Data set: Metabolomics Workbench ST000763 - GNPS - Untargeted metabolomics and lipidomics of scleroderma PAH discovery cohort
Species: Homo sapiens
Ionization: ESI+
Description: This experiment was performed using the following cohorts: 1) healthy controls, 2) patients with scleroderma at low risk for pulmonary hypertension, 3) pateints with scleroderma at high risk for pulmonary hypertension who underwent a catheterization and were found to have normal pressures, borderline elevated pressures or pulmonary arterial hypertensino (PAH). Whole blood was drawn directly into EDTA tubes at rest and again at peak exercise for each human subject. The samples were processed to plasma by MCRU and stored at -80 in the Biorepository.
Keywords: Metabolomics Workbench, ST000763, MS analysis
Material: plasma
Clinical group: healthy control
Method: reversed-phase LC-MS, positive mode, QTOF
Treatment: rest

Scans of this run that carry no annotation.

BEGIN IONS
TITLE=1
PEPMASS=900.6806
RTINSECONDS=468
184.0735 10
813.6817 32
841.5995 3
842.6651 6
900.6793 100
END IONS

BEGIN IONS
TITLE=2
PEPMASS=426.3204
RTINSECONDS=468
102.1255 1
162.9475 13
184.0701 2
222.0195 5
262.2520 8
376.3986 2
406.3384 1
409.2669 1
409.3997 2
417.3128 17
426.3191 100
END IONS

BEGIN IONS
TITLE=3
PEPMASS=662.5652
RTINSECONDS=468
163.1462 3
262.2532 2
289.2559 3
337.2736 14
339.2911 41
363.2869 29
365.3090 9
367.3253 2
614.5876 5
626.5925 3
627.5312 59
644.6002 27
645.5444 52
662.5727 100
END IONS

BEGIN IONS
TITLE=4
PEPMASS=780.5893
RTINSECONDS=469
184.0744 1
322.3453 1
335.3260 1
361.2721 20
389.3068 2
392.2991 1
420.3208 15
484.2816 2
597.4859 2
639.5708 8
721.4719 1
780.5827 100
END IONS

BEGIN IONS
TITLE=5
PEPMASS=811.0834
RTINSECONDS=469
184.0732 7
264.2683 28
612.6069 12
630.6173 43
631.6236 5
648.6226 7
751.5772 5
792.6669 100
793.6719 11
END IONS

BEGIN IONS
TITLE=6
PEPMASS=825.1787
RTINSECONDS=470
184.0728 57
185.0774 4
641.5944 12
652.5970 9
653.5974 8
684.5995 4
765.5889 13
776.5912 20
777.5965 14
811.6531 6
812.6617 5
813.6796 100
814.6851 88
815.6990 7
END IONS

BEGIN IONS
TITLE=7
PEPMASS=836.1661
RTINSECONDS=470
652.5982 81
653.6027 21
776.5884 100
777.5963 43
836.1647 21
END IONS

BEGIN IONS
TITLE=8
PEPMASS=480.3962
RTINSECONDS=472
88.1132 43
89.1150 15
162.9467 7
264.2697 8
411.3129 19
420.3184 100
480.3976 52
END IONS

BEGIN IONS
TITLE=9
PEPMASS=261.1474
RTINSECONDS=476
98.9774 100
99.9777 20
140.0009 57
141.0021 67
141.0437 38
158.9917 16
159.0306 80
159.9999 32
160.0370 48
165.0937 16
201.0690 24
END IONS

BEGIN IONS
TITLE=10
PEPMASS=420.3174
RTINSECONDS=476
136.9296 2
149.0217 2
150.0233 2
162.9439 8
184.0768 1
222.0186 5
250.2478 1
264.2657 9
297.0024 3
313.0125 6
325.0457 5
337.1877 2
411.3131 16
420.3212 100
END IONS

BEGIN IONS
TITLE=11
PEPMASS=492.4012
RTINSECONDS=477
100.1139 9
101.1141 10
102.1287 100
307.1144 4
363.1735 11
419.2329 10
475.2924 11
492.4018 82
END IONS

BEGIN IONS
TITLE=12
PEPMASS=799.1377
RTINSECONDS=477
149.0198 11
149.0318 22
150.0329 11
184.0692 6
184.0746 30
279.1580 30
391.2844 92
392.2907 70
770.0545 49
780.7050 62
788.6141 12
799.1484 100
END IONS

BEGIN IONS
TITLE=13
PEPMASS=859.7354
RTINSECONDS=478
184.0729 17
801.6830 100
END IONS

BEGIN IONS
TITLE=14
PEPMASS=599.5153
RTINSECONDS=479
59.0627 17
88.1126 1
208.0911 2
422.4461 5
550.5170 4
599.5129 100
END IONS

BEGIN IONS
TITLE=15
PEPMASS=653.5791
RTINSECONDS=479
59.0624 35
88.1159 2
337.2769 2
338.2822 5
413.2766 2
576.5182 4
576.5654 7
577.5598 3
594.5906 2
635.6135 3
636.4019 3
636.5923 8
643.5339 7
653.5781 100
END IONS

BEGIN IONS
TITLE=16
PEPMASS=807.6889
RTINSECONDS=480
184.0742 19
359.2542 9
360.2591 7
388.2925 7
448.3561 7
600.5909 6
624.4988 19
624.5576 8
624.6263 33
643.5334 9
666.5895 7
748.4930 20
748.5543 12
748.6089 100
END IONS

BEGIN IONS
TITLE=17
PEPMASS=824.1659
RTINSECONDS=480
640.5977 58
641.6058 15
683.5880 7
764.5884 100
765.5947 40
806.6854 4
824.1605 17
END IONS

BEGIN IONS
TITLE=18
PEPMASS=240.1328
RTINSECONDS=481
84.0828 3
85.0411 29
127.0858 60
156.0739 4
181.0984 5
195.1207 5
198.0854 4
225.1215 3
240.1356 100
END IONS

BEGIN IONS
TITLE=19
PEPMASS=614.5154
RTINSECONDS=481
100.1143 19
252.9871 5
281.0080 6
314.2764 7
339.2886 5
340.2943 8
341.2859 6
429.2144 5
563.3430 8
577.5247 5
579.3828 10
579.5234 85
597.5508 5
614.5167 100
END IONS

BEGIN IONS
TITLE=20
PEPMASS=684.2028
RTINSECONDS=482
147.0635 2
207.0320 2
221.0842 4
266.9976 2
281.0511 3
295.1026 1
341.0177 14
355.0688 10
400.9839 2
429.0868 27
684.2024 100
END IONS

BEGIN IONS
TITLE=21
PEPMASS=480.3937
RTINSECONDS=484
88.1127 97
89.1163 35
90.1214 6
411.3220 10
420.3211 36
421.3226 8
480.3915 100
END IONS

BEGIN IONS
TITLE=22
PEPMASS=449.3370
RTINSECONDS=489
59.0633 66
350.3398 5
410.3323 7
419.3368 11
449.3393 100
END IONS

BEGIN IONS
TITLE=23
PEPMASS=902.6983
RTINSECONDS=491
184.0732 11
815.6976 27
843.6132 3
844.6743 2
902.6948 100
END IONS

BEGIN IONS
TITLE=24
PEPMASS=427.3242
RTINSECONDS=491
100.1151 2
101.1111 2
162.9483 9
184.0729 2
185.1185 3
222.0237 4
264.2693 11
308.2152 2
376.3808 1
418.3196 29
427.3293 100
END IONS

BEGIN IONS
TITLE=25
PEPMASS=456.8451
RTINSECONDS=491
162.9443 18
264.2689 5
418.3242 28
418.8238 5
425.9740 5
426.8183 5
427.3269 100
427.8338 53
436.3179 16
456.8458 25
END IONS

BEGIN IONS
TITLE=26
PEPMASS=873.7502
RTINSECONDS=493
184.0737 14
815.6981 100
873.7473 23
END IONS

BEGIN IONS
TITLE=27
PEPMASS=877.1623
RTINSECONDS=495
184.0737 42
671.6279 10
693.6121 13
778.6061 7
817.6027 70
818.6130 19
837.6801 32
846.1644 16
847.1619 6
852.6788 15
853.6841 13
874.6613 8
875.6594 7
877.1614 100
END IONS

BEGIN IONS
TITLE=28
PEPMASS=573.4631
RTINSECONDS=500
59.0628 17
88.1125 1
314.2777 3
430.3787 7
538.5332 13
556.4148 5
556.5342 16
573.4650 100
END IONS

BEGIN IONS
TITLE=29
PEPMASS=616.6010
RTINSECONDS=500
250.2527 2
262.2538 27
280.2629 3
313.2695 3
327.2859 3
328.2922 4
329.2911 3
341.3053 3
342.3082 5
343.3139 3
581.5374 21
586.5886 2
598.5909 5
616.5977 100
END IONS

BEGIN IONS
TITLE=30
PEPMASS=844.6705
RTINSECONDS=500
184.0733 11
243.0785 1
351.1368 1
407.1978 1
645.4677 1
646.6362 1
664.6588 5
682.6685 11
786.5975 7
826.6965 1
827.6674 4
837.6816 2
844.6788 100
END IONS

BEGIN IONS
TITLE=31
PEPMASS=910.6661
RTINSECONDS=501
184.0728 1
432.3527 2
492.3722 18
552.3941 2
730.5987 1
815.3488 1
831.5175 1
850.6017 2
850.6423 4
851.6543 1
852.6833 12
910.6625 100
END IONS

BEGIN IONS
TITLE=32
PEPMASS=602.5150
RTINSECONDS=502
88.1135 43
384.3156 3
385.3140 2
584.5494 8
591.3975 3
602.5189 100
END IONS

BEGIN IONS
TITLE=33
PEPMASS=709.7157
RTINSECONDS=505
88.1135 32
264.2686 3
586.5919 2
604.6032 21
622.6141 9
709.7172 100
END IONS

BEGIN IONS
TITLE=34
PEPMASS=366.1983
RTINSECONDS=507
88.1131 52
127.0823 5
201.0469 8
223.1080 9
264.1335 6
279.0927 100
282.1813 8
331.2592 4
366.1939 23
END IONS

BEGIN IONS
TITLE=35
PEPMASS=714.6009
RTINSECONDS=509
135.1202 3
161.1340 3
175.1508 3
203.1749 3
217.1956 2
259.2433 3
324.3181 3
367.3454 4
369.3518 55
679.5634 4
697.4430 9
697.6144 5
714.6031 100
END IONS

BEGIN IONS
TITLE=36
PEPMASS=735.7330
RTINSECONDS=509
59.0641 1
88.1130 19
184.0741 2
262.2525 1
264.2725 1
282.2777 1
618.6315 1
630.6122 15
636.6321 3
648.6243 3
648.6453 2
718.5140 1
735.7313 100
END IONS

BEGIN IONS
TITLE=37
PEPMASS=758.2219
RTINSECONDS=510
147.0653 2
184.0728 1
207.0317 2
221.0843 4
281.0509 17
295.1021 1
326.9664 1
341.0172 8
355.0701 6
415.0367 5
429.0878 10
503.1064 14
741.1949 1
758.2198 100
END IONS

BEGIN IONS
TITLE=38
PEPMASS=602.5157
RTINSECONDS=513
88.0795 4
88.1138 46
212.1419 3
417.2549 6
585.4146 4
602.5118 100
END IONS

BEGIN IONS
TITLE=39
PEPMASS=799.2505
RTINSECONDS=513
59.0632 5
149.0239 5
150.0220 1
167.0338 2
184.0701 7
391.2835 15
392.2874 15
462.3943 2
737.4379 2
739.5474 2
781.6700 2
782.3054 2
782.6272 2
799.2448 100
END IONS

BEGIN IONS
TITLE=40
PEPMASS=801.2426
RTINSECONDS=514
59.0652 6
184.0736 50
185.0706 3
219.1753 20
530.1789 3
646.6235 4
658.6591 3
741.0854 4
783.6745 5
784.5493 11
801.2456 100
END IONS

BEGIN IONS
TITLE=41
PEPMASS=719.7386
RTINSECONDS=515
88.1133 25
184.0733 4
282.2751 14
339.2908 5
340.2931 7
575.4473 6
604.5464 8
618.6123 4
629.4626 9
632.6212 6
633.6371 4
701.6801 6
702.4893 5
719.7352 100
END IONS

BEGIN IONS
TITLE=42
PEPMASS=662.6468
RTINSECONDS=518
264.2677 23
278.2833 7
626.6229 9
644.6288 100
END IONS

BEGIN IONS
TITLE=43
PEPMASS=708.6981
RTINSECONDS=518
59.0625 9
88.1133 4
265.2635 3
386.3465 4
387.3565 5
495.2684 6
551.3209 3
607.3922 4
645.6336 10
663.4586 12
663.6552 3
690.6479 6
691.4851 6
708.6927 100
END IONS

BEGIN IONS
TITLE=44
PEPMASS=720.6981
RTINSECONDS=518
59.0628 6
88.1137 2
184.0736 2
369.3443 1
391.2772 2
579.5323 20
601.5954 2
601.6196 3
618.6321 3
619.6185 9
644.6299 2
660.6039 1
662.6376 2
720.6976 100
END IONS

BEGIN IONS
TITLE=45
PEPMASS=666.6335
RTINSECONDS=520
252.2705 5
264.2679 29
369.3541 22
618.5998 6
630.6039 19
630.6295 9
630.6572 4
631.5377 13
631.5836 4
648.6274 100
666.6292 58
END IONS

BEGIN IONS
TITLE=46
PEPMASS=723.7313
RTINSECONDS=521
88.1137 25
250.2545 1
264.2697 2
369.3520 2
370.3560 3
618.6192 15
624.6298 4
636.6260 8
663.4489 1
723.7326 100
END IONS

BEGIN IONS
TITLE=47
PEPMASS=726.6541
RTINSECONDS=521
88.1129 14
310.3108 2
357.2102 2
369.3545 5
370.3583 1
611.5340 1
611.5465 1
620.6104 1
621.6058 1
685.4390 3
691.5253 1
708.5580 2
709.6002 2
726.6451 100
END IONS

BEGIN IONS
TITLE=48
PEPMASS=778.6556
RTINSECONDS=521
221.0480 9
461.2930 4
473.3302 13
725.6027 6
743.6159 63
761.6329 6
778.6625 100
END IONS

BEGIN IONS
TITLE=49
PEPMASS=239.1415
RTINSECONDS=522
84.0826 8
105.0336 9
127.0515 5
127.0864 6
154.0879 7
155.0456 6
163.0751 13
180.0857 5
196.1041 6
197.0927 18
197.1247 4
197.1448 8
222.1555 4
239.1418 100
END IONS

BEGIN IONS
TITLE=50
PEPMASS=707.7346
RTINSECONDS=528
59.0632 2
88.1137 24
262.2474 2
337.2729 2
524.4747 6
590.6193 3
608.6304 23
620.6339 6
630.5331 8
644.6343 10
672.6025 5
690.6071 4
690.7011 5
707.7340 100
END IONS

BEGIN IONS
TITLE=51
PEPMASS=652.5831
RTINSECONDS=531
264.2684 16
265.2720 21
266.2748 8
616.6306 11
634.6398 100
END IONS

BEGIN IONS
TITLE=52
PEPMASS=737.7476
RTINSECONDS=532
88.1137 56
264.2685 8
614.6210 4
632.6326 47
650.6430 20
737.7466 100
END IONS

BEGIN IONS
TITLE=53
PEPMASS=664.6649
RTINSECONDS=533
264.2689 20
608.4010 6
628.6436 6
629.5349 18
646.6476 95
664.6591 100
END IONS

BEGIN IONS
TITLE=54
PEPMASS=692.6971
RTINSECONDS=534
59.0632 8
88.1128 2
264.2665 2
307.2643 7
339.2902 5
368.3887 4
393.3313 5
634.6522 3
657.5728 11
657.6431 4
674.6440 23
675.5909 3
675.6641 3
692.6985 100
END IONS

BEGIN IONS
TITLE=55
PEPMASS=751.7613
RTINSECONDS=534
88.1140 4
102.1289 32
264.2689 3
265.2711 2
616.6339 2
632.6331 8
633.6396 6
634.6414 21
650.6438 5
651.6562 1
652.6536 8
710.3813 10
751.7627 100
END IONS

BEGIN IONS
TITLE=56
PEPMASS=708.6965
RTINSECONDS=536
59.0628 8
88.1128 2
409.3335 5
411.3473 7
435.3422 7
437.3679 2
463.3784 3
549.4858 11
575.4916 2
603.5356 3
632.6262 2
663.4525 3
691.5876 2
708.6970 100
END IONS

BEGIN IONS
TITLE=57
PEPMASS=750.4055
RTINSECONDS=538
709.3789 100
750.4045 19
END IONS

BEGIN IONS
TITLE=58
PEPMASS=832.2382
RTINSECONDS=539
184.0734 3
221.0835 3
281.0513 6
295.1015 1
341.0166 2
355.0682 20
415.0358 2
429.0883 4
503.1059 3
577.1261 1
772.6124 1
773.5120 1
815.2042 1
832.2378 100
END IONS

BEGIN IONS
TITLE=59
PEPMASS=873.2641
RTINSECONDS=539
59.0634 4
184.0747 4
785.5599 1
785.5837 1
786.6025 19
786.6533 1
790.2900 2
813.4492 1
814.5967 1
873.2642 100
END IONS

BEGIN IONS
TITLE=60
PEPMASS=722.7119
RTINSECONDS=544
59.0632 9
339.2918 1
369.3517 1
425.3626 2
449.3649 3
521.4513 1
575.5019 3
607.5660 3
623.6484 2
646.6521 3
687.6348 1
704.6913 1
705.4850 1
722.7110 100
END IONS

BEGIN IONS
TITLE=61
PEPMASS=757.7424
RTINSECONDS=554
83.0867 2
100.1133 39
337.2429 3
338.2465 3
697.5866 11
757.7420 100
END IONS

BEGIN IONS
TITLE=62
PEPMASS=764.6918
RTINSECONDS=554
100.1132 10
102.1294 2
343.2583 3
369.3531 4
466.3983 2
467.4000 2
575.4960 2
579.5347 8
679.6136 3
681.6237 2
682.6239 25
702.6011 16
704.6113 2
764.6851 100
END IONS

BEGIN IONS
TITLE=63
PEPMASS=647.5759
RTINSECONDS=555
147.1195 1
279.2328 5
291.1172 1
319.2530 1
359.2911 3
367.3223 1
367.3407 2
369.3524 14
371.3000 1
441.2707 1
441.2980 2
463.4322 1
629.5968 1
647.5723 100
END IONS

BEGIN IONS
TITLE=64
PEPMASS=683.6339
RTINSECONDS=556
279.2325 1
367.3350 5
368.3381 7
369.3521 19
370.3545 27
648.5746 13
683.6270 100
END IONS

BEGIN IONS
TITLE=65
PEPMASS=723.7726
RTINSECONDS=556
59.0625 14
88.1132 29
264.2703 2
608.5770 2
636.6631 16
642.6501 2
660.6642 9
663.4658 3
663.5578 2
665.6490 2
678.6700 4
678.6962 2
688.6268 6
723.7694 100
END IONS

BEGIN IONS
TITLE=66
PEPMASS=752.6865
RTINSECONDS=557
88.1134 19
89.1156 1
116.1423 1
361.2737 2
369.3452 2
441.2315 1
579.5399 1
611.5468 2
711.3803 4
734.7365 3
734.7665 1
735.4842 1
752.6837 100
END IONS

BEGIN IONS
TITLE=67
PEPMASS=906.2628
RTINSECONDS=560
207.0325 1
221.0838 3
266.9987 1
281.0503 3
295.1027 1
341.0179 4
355.0693 10
415.0366 1
429.0879 15
503.1067 2
889.2303 1
906.2576 100
END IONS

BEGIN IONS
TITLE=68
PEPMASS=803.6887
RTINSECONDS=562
413.2658 100
803.6840 24
END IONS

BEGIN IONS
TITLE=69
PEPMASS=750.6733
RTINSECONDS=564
88.1132 19
451.3779 1
453.3942 2
477.3925 1
493.4261 1
575.5056 1
750.6729 100
END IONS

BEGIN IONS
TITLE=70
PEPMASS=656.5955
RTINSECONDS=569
309.0459 11
369.3513 100
439.3782 14
591.3730 14
621.4225 7
639.5699 11
656.5898 46
END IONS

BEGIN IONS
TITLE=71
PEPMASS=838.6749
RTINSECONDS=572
184.0723 7
521.2615 9
565.4791 12
573.4865 6
577.5156 16
599.5036 12
601.5184 10
761.5025 100
773.5393 77
779.6148 7
791.5502 72
803.5782 7
821.5888 9
821.6573 19
END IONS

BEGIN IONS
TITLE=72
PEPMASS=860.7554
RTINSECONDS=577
88.1127 7
547.4753 5
549.4863 100
573.4882 9
575.5023 29
601.5176 10
603.5315 7
843.7104 21
END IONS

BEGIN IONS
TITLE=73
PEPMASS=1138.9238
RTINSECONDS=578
349.2718 2
377.2654 2
417.3719 2
421.2490 1
423.2740 2
425.2945 3
557.3755 5
687.4995 2
705.5291 20
821.6664 2
822.6895 2
856.5463 2
1051.9019 2
1138.9199 100
END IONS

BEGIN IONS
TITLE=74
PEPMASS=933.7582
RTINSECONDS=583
59.0629 4
848.6816 12
933.7659 100
END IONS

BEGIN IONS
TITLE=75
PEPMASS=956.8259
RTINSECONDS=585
88.1137 13
871.6780 9
873.6920 5
874.6926 100
898.6924 9
939.7765 6
END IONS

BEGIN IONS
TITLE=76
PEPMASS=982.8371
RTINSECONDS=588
88.1132 4
897.6933 11
899.6983 3
900.7083 69
924.7062 12
965.7318 14
982.8258 100
END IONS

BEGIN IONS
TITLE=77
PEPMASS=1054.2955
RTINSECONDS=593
184.0717 2
221.0853 2
281.0504 5
295.1057 1
341.0177 2
355.0670 11
369.1251 1
415.0312 1
429.0866 6
503.1022 5
850.6927 1
1037.2645 2
1050.9303 1
1054.2900 100
END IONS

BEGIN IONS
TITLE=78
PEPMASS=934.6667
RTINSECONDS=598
613.5055 3
749.4039 2
827.6550 2
849.6925 34
876.7034 53
917.7657 2
934.6698 100
END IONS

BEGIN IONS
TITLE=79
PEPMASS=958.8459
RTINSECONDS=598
876.7115 100
END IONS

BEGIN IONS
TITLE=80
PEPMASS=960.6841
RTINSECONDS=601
875.7089 74
878.7151 4
902.7243 33
943.8015 4
960.6885 100
END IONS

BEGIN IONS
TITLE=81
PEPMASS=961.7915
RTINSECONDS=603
59.0632 3
876.7119 25
901.6891 27
902.6747 1
903.7285 8
926.7861 3
926.8145 1
944.7979 4
961.8010 100
END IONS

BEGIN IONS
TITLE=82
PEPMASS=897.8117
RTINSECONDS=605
550.4916 13
574.4917 13
575.5037 45
576.5064 74
597.4877 36
598.4910 69
599.5037 37
600.5063 66
601.5193 37
602.5218 69
604.5376 23
624.5071 26
626.5228 24
880.7465 100
END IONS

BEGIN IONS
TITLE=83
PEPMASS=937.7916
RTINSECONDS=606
59.0630 5
852.7089 27
937.7939 100
END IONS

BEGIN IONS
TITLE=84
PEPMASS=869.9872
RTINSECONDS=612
184.0720 44
369.3548 79
550.4868 77
575.5150 78
576.4990 20
599.4916 100
782.5583 69
834.7059 24
END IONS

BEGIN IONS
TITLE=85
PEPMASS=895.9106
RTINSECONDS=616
88.1131 100
89.1168 30
579.5250 7
580.5305 7
591.8215 12
592.8322 13
593.8370 13
594.8450 10
598.5873 9
827.7069 43
830.6633 22
860.7087 21
878.7129 8
878.8164 7
END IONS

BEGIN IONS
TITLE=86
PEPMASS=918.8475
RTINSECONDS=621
88.1137 14
612.8851 8
613.8909 100
614.8962 38
918.8447 39
END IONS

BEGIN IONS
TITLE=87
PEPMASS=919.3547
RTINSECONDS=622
612.8869 10
613.8904 79
614.8940 100
615.9019 16
919.3526 100
END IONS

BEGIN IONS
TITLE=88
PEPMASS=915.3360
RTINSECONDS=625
609.8650 6
610.8704 50
611.8773 53
612.8832 36
613.8891 15
614.8910 2
915.3294 100
END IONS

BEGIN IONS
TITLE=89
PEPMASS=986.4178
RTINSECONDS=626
88.1127 12
89.1145 1
102.1286 4
986.4135 100
END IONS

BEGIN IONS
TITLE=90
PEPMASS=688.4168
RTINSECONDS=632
133.0862 8
229.1924 5
369.3495 100
371.2298 5
503.3092 29
END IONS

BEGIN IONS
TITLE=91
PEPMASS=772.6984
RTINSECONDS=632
55.0580 1
83.0873 1
100.1129 26
184.0713 2
343.1938 9
344.1985 9
369.3530 4
370.3563 3
772.6927 100
END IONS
